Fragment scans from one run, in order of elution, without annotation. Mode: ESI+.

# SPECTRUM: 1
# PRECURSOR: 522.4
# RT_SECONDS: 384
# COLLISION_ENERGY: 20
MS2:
Peak: 184.1, Intensity: 100
Peak: 104.1, Intensity: 70
Peak: 522.4, Intensity: 29
Peak: 520.3, Intensity: 16
Peak: 185.1, Intensity: 5
Peak: 506.4, Intensity: 4
Peak: 105.1, Intensity: 4

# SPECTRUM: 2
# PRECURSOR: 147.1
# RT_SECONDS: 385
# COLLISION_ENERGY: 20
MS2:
Peak: 87.0, Intensity: 100

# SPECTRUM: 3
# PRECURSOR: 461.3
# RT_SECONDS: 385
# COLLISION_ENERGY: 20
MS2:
Peak: 103.0, Intensity: 100
Peak: 461.3, Intensity: 68

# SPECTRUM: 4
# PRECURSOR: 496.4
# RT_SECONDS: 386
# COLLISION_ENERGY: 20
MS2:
Peak: 184.1, Intensity: 100
Peak: 496.3, Intensity: 84
Peak: 104.1, Intensity: 61
Peak: 185.1, Intensity: 5
Peak: 478.3, Intensity: 5

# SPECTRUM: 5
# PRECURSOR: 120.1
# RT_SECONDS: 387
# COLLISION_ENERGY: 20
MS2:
Peak: 120.1, Intensity: 100

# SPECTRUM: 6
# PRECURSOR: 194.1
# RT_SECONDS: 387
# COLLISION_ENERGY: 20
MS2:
Peak: 94.1, Intensity: 100

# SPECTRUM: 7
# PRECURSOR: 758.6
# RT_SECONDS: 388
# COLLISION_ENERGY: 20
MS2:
Peak: 184.1, Intensity: 100
Peak: 758.6, Intensity: 87

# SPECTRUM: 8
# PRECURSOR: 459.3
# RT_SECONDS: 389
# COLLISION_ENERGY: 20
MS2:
Peak: 422.3, Intensity: 100

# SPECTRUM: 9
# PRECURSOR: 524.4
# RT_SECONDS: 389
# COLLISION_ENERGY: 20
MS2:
Peak: 184.1, Intensity: 100
Peak: 524.4, Intensity: 91
Peak: 104.1, Intensity: 72
Peak: 522.4, Intensity: 29
Peak: 185.1, Intensity: 6
Peak: 506.4, Intensity: 4
Peak: 105.1, Intensity: 4

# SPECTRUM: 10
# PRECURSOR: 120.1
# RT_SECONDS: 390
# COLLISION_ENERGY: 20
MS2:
Peak: 120.1, Intensity: 100

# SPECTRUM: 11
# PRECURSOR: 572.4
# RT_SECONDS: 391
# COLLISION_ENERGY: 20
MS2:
Peak: 570.4, Intensity: 100
Peak: 184.1, Intensity: 51
Peak: 104.1, Intensity: 51
Peak: 572.4, Intensity: 50

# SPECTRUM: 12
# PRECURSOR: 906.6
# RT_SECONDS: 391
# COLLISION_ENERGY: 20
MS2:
Peak: 496.3, Intensity: 100
Peak: 497.4, Intensity: 28
Peak: 498.4, Intensity: 4

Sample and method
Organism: Homo sapiens
Acquired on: Bruker Impact II QqTOF
Preparation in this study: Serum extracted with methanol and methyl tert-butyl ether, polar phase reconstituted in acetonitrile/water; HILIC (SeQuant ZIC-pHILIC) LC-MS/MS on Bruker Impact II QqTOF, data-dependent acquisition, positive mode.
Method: HILIC; SeQuant ZIC-pHILIC Column; Bruker Impact II QqTOF
Clinical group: compensated NAFLD-related cirrhosis
Material: serum
Sample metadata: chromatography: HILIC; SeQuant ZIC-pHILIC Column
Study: Cirrhosis-related metabolomics study
Accession: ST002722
